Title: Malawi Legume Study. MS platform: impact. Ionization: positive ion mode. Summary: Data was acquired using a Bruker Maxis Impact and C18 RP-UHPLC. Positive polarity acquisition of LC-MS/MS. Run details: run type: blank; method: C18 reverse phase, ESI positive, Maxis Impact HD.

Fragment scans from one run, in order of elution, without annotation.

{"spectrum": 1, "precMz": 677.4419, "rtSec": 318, "mz_array": [677.4455, 365.1345, 493.4168, 674.5163, 216.9194, 128.9526, 330.2556, 161.0974, 610.7016, 666.0597, 451.9889, 479.1770, 351.2512, 404.0198, 584.0009, 357.1144, 363.1346, 608.9865, 366.1409, 653.0208, 141.0666, 143.9967, 581.0099, 621.0450, 173.1093, 236.9473, 359.9440, 610.9789, 652.0300, 674.0889, 251.9218, 291.2244, 536.5571, 297.1686, 305.1138, 385.8467], "intensity_array": [100, 8, 7, 7, 6, 5, 5, 5, 5, 5, 5, 5, 4, 4, 4, 4, 4, 4, 4, 4, 3, 3, 3, 3, 3, 3, 3, 3, 3, 3, 3, 3, 3, 3, 3, 3]}

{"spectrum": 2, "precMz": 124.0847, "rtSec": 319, "mz_array": [124.0872, 108.0427, 84.0440, 83.0623], "intensity_array": [100, 3, 2, 2]}

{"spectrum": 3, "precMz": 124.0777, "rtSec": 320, "mz_array": [107.0605, 84.9560, 83.0610, 101.9863], "intensity_array": [100, 96, 77, 65]}

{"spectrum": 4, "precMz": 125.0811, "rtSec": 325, "mz_array": [84.9578, 112.9630, 83.0620], "intensity_array": [100, 17, 12]}

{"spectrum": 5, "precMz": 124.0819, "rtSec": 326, "mz_array": [97.0776, 84.0450, 83.0630, 79.0545], "intensity_array": [100, 64, 54, 49]}

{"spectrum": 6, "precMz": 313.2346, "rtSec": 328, "mz_array": [313.2357, 149.0602, 109.1041, 288.0402, 132.9913, 137.0932, 185.1748, 185.0171, 202.1346, 211.0486, 301.9497, 250.9385, 275.9680, 221.1944, 149.0270, 295.2286, 115.0766, 248.9770, 293.1523, 311.1319, 150.0626], "intensity_array": [100, 55, 8, 7, 7, 7, 6, 6, 6, 6, 6, 5, 5, 5, 5, 5, 4, 4, 4, 4, 4]}

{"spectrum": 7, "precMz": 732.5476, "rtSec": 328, "mz_array": [732.5433, 117.0903, 715.5162, 256.9985, 613.1203, 239.1483, 721.5014, 254.8860, 291.2130, 381.2346, 381.9326, 184.0724, 261.0500, 533.1619, 559.1648, 175.1365, 193.9639, 424.1158, 464.1154, 488.2025, 659.4950, 299.1685, 462.9057, 499.0006, 580.2211, 671.1223, 177.0204, 615.1126, 727.7446, 89.0622, 447.1953, 504.8588, 534.8823, 596.7976, 188.1182, 474.9848], "intensity_array": [100, 33, 23, 22, 20, 17, 17, 16, 16, 15, 15, 14, 14, 14, 14, 14, 14, 14, 14, 14, 14, 13, 13, 13, 13, 13, 12, 12, 12, 12, 12, 12, 12, 12, 11, 11]}

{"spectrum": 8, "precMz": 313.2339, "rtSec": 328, "mz_array": [313.2355, 149.0595, 205.0104, 303.1893, 214.9272, 311.2116, 77.0050, 307.1636, 123.1161, 270.2741, 181.1536, 235.9692, 244.8395, 150.9996, 160.0047, 181.0863, 204.0208, 120.9913, 169.0029, 188.9564, 271.2841, 295.2299, 225.1132, 268.1577, 189.0562, 294.0617], "intensity_array": [100, 92, 11, 11, 9, 8, 8, 7, 7, 7, 7, 7, 7, 6, 6, 6, 6, 5, 5, 5, 5, 5, 5, 5, 4, 4]}

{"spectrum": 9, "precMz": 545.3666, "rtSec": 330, "mz_array": [545.3681, 451.2596, 365.0131, 231.9222, 456.9915, 307.0373, 255.0076, 337.0442, 259.9527, 512.0285, 543.7606, 257.1184, 305.9061, 525.0023, 399.0770, 527.2433, 248.1802, 285.9912, 520.5746, 497.3441, 501.1347, 200.9145, 225.0827, 379.0625, 200.1424, 355.9733, 463.8714], "intensity_array": [100, 11, 10, 10, 9, 9, 9, 9, 7, 7, 7, 7, 7, 7, 6, 6, 6, 6, 6, 6, 6, 6, 6, 6, 5, 5, 5]}

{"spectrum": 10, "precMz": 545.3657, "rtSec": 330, "mz_array": [545.3675, 481.7525, 337.0954, 543.3250, 112.9864, 139.0714, 504.2256, 297.1381, 464.6785, 377.1355, 447.2891, 480.9957, 298.2094, 344.9672, 365.1381, 456.2560, 99.9882, 139.0369, 503.3272, 183.1013, 197.0232, 337.9186, 484.0754, 495.3380, 501.9823, 303.2374, 445.0362, 461.0167, 135.0823, 136.9036, 461.2606, 525.0044, 224.0254, 419.0316, 355.9251, 453.2021], "intensity_array": [100, 6, 6, 6, 5, 5, 5, 5, 5, 5, 5, 5, 5, 4, 4, 4, 4, 4, 4, 4, 4, 4, 4, 4, 4, 4, 4, 4, 4, 4, 3, 3, 3, 3, 3, 3]}

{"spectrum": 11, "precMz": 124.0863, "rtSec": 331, "mz_array": [124.0868, 95.0864], "intensity_array": [100, 3]}

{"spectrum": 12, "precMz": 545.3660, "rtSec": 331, "mz_array": [545.3670, 280.0796, 215.1489, 337.1002, 193.0943, 373.1981, 390.9918, 461.2219, 503.3284, 533.0455, 543.3578, 149.0302, 304.8156, 286.2372, 272.9380, 284.9477, 217.0809, 494.0010, 285.1779, 395.9679, 485.0241, 302.2769, 385.1517, 385.8843, 543.1446, 246.9491, 319.0115, 359.9185], "intensity_array": [100, 15, 11, 10, 10, 9, 9, 9, 9, 9, 9, 8, 8, 8, 8, 8, 7, 7, 6, 6, 6, 5, 5, 5, 5, 5, 5, 5]}

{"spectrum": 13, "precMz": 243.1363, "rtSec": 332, "mz_array": [243.1353, 130.9999, 105.0012, 225.2167, 186.9939, 223.1597, 183.1721, 213.9831, 231.1256, 137.0947, 177.0076, 227.1335, 201.1899, 225.1558, 129.9557], "intensity_array": [100, 8, 8, 8, 8, 8, 7, 7, 6, 6, 6, 5, 5, 5, 4]}

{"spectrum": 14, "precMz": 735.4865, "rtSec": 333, "mz_array": [735.4871, 456.7567, 690.7842, 397.8177, 561.8997, 626.4277, 358.1465, 232.8874, 419.1631, 614.7244, 175.1091, 544.8269, 598.3577, 99.0800, 412.9544, 462.2644, 525.0087, 588.9936, 466.9941, 722.3044, 248.9151, 543.0139, 548.0143, 615.1020, 376.9856, 175.0918, 608.3147, 693.9886, 733.0638, 603.0929, 190.9780, 545.3685, 628.8641, 675.0723], "intensity_array": [100, 10, 9, 9, 8, 8, 8, 8, 8, 8, 7, 7, 7, 7, 7, 7, 7, 7, 6, 6, 6, 6, 6, 6, 6, 6, 6, 6, 6, 5, 5, 5, 5, 5]}

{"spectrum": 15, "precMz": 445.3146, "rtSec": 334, "mz_array": [445.3180, 329.6938, 443.3333, 211.0983, 419.1922, 233.1751, 116.0024, 306.8964, 361.1768, 442.4834, 185.0263, 201.0125, 182.1299, 292.7688, 315.8104, 414.0439, 230.8859, 295.2043, 260.0162, 379.1342, 126.0272, 290.9805, 303.0692, 389.2608], "intensity_array": [100, 10, 8, 8, 7, 7, 6, 6, 6, 6, 5, 5, 5, 5, 5, 5, 5, 5, 4, 4, 4, 4, 4, 4]}

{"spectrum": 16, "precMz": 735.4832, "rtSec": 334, "mz_array": [735.4865, 732.5452, 359.8732, 560.3073, 616.8846, 89.0591, 350.0034, 637.0592, 454.2058, 538.0142, 490.2177, 265.0097, 329.2053, 223.0968, 140.0670, 208.9737, 487.1063, 615.6190, 435.9955, 582.9238, 215.0443, 320.8246, 714.9441, 184.0698, 304.0276, 433.1375, 446.1867, 473.1935], "intensity_array": [100, 9, 8, 8, 7, 7, 7, 7, 7, 7, 6, 6, 6, 6, 5, 5, 5, 5, 5, 5, 4, 4, 4, 4, 4, 4, 4, 4]}

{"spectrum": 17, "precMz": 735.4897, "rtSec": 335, "mz_array": [735.4905, 184.0730, 714.3698, 732.0676, 86.1050, 221.1364, 391.1428, 418.0302, 514.2302, 645.7443, 701.1644, 697.0161, 264.9170, 337.0956, 506.9963, 678.4764, 306.0222, 400.1282, 451.9257, 452.9908, 703.1461, 693.0422, 696.0140, 733.0093, 389.0577, 173.0056, 253.0807, 245.1404, 278.8630, 288.9313, 364.8768, 542.9752, 702.3987, 713.8652, 175.1383, 455.8685], "intensity_array": [100, 12, 8, 8, 7, 7, 7, 7, 7, 7, 7, 6, 6, 6, 6, 6, 6, 6, 6, 6, 6, 5, 5, 5, 5, 5, 5, 4, 4, 4, 4, 4, 4, 4, 4, 4]}

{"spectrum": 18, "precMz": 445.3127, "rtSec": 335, "mz_array": [445.3153, 332.9413, 403.0601, 351.4246, 397.1884, 397.0114, 193.1083, 277.1503, 282.0544, 123.0823, 279.2033, 410.0793, 419.1689, 222.9550, 220.0285, 423.9155, 359.9491, 134.0784, 331.9664, 434.0323, 443.3386, 160.9866, 384.1594], "intensity_array": [100, 12, 11, 10, 9, 8, 7, 7, 7, 7, 7, 6, 6, 6, 5, 5, 5, 5, 5, 5, 5, 4, 4]}

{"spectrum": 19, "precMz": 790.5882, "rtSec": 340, "mz_array": [168.0374, 117.0915, 774.5726, 184.0728, 401.0227, 468.9987, 137.0955, 773.5567, 330.9317, 325.3385, 679.0747, 157.0119, 233.1785, 519.1780, 506.7238, 140.0540, 223.0336, 290.9091, 770.4418, 144.9887, 331.2169, 371.0761, 400.8966, 728.9564, 705.0057, 747.5486, 787.0606], "intensity_array": [100, 92, 52, 41, 41, 39, 37, 37, 34, 30, 30, 29, 29, 29, 27, 26, 24, 24, 24, 23, 23, 23, 23, 21, 20, 20, 20]}

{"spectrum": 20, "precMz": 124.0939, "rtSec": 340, "mz_array": [107.0620, 81.0646], "intensity_array": [100, 63]}

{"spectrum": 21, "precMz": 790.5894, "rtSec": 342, "mz_array": [790.5873, 175.1364, 117.0927, 773.5770, 184.0573, 141.0679, 483.3638, 102.0992, 762.4500, 535.0405, 544.1342, 292.2234, 427.2044, 516.9017, 408.2959, 392.7574, 774.5598, 157.1231, 163.0349, 417.6555, 460.0116, 736.9405, 779.4874, 200.8958, 421.2141, 585.7932, 608.8447, 648.0494, 291.2174, 380.8250, 415.8128, 437.3259, 486.0152, 349.2570, 730.1030, 523.3873], "intensity_array": [100, 34, 28, 19, 13, 12, 12, 11, 11, 10, 10, 9, 9, 9, 8, 8, 8, 7, 7, 7, 7, 7, 7, 7, 7, 7, 7, 7, 7, 7, 7, 7, 7, 6, 6, 6]}

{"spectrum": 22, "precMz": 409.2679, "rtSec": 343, "mz_array": [409.2644, 189.1000, 203.0262, 308.0015, 345.1989, 407.7109, 323.9703, 349.2411, 133.0658, 141.0125, 145.0262, 309.2133, 245.1210, 407.2455, 149.0576, 257.0009, 90.9577, 304.0319, 406.7267, 327.1790, 349.1971, 365.2828, 95.0059, 264.0587, 379.3216, 312.9543, 338.4194, 339.1268, 235.0909, 371.1530], "intensity_array": [100, 12, 12, 12, 11, 10, 10, 10, 9, 9, 9, 9, 8, 8, 8, 8, 8, 8, 8, 7, 7, 7, 7, 7, 6, 6, 6, 6, 6, 6]}

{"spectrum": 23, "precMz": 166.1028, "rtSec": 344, "mz_array": [124.0846, 84.9571, 102.9679, 143.9983, 108.0436, 84.0432, 125.0715, 148.0930, 105.0296, 162.0060, 123.9358], "intensity_array": [100, 17, 8, 8, 7, 7, 7, 7, 6, 6, 5]}

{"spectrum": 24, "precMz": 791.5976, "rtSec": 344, "mz_array": [117.0927, 291.2170, 168.0376, 227.1126, 337.0901, 377.4021, 775.5784, 293.9764, 362.0316, 725.8641, 757.2088, 442.0954, 412.9186, 411.2548, 789.0800, 234.1700, 726.9398, 789.5288, 306.2747, 404.0704, 456.8510, 576.7501, 644.0121, 147.0130, 306.3586, 412.9857, 559.8094, 700.9996, 478.1749, 553.7700, 620.1057, 705.7228], "intensity_array": [100, 56, 43, 43, 37, 35, 35, 34, 34, 34, 34, 32, 31, 29, 29, 28, 28, 28, 26, 26, 26, 26, 26, 25, 25, 25, 25, 25, 24, 24, 24, 24]}

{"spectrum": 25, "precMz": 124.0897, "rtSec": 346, "mz_array": [124.0869, 97.0697], "intensity_array": [100, 3]}

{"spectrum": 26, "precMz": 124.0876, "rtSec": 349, "mz_array": [124.0854, 84.0447, 82.0640, 79.0485, 84.9586], "intensity_array": [100, 14, 6, 4, 4]}

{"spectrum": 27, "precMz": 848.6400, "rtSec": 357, "mz_array": [848.6389, 117.0891, 538.0038, 641.9869, 523.3610, 590.0908, 606.4864, 695.0433, 137.0229, 203.9218, 831.6016, 103.0496, 422.0817, 509.0293, 605.9332, 760.0631, 496.9863, 806.9994, 810.0740, 115.0748, 210.9198, 390.8241, 407.0635, 822.9445, 331.0704, 487.8381, 548.7411, 581.3319, 214.9298, 277.7773, 326.8969, 175.1316, 397.8682, 541.8798, 787.5308, 291.8819], "intensity_array": [100, 41, 31, 28, 25, 25, 23, 23, 22, 22, 21, 20, 20, 20, 20, 20, 19, 19, 19, 18, 18, 18, 18, 18, 17, 17, 17, 16, 16, 16, 16, 15, 15, 15, 15, 14]}

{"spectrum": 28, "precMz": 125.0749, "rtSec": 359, "mz_array": [125.0751, 102.9702, 83.0592, 84.9605, 84.0346, 107.0634, 84.0642], "intensity_array": [100, 43, 19, 17, 14, 12, 9]}

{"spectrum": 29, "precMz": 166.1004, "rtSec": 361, "mz_array": [166.0974, 124.0870, 84.9601, 125.0687, 148.0894, 125.9877, 151.0091, 151.0413, 83.0618, 125.0931, 81.0412, 85.0353, 143.9959, 154.0744, 133.0647, 143.9767, 150.0647], "intensity_array": [100, 79, 27, 19, 12, 10, 9, 9, 8, 8, 8, 7, 7, 7, 5, 5, 5]}

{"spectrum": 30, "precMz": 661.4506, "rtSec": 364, "mz_array": [661.4481, 491.9434, 289.2137, 398.2172, 627.2244, 619.4002, 216.9717, 245.1069, 523.4893, 326.2411, 160.0159, 625.2393, 309.9248, 364.1274, 267.1639, 333.0268, 554.0434, 624.0898, 256.8355, 417.8817, 524.8488, 527.9509, 633.8146, 318.8304, 337.1050, 371.2553, 371.2834, 506.9894, 523.5240, 299.8330, 619.0149, 522.5245], "intensity_array": [100, 11, 10, 8, 8, 8, 8, 8, 8, 7, 7, 7, 7, 7, 6, 6, 6, 6, 6, 6, 6, 6, 6, 6, 6, 6, 6, 6, 6, 5, 5, 5]}
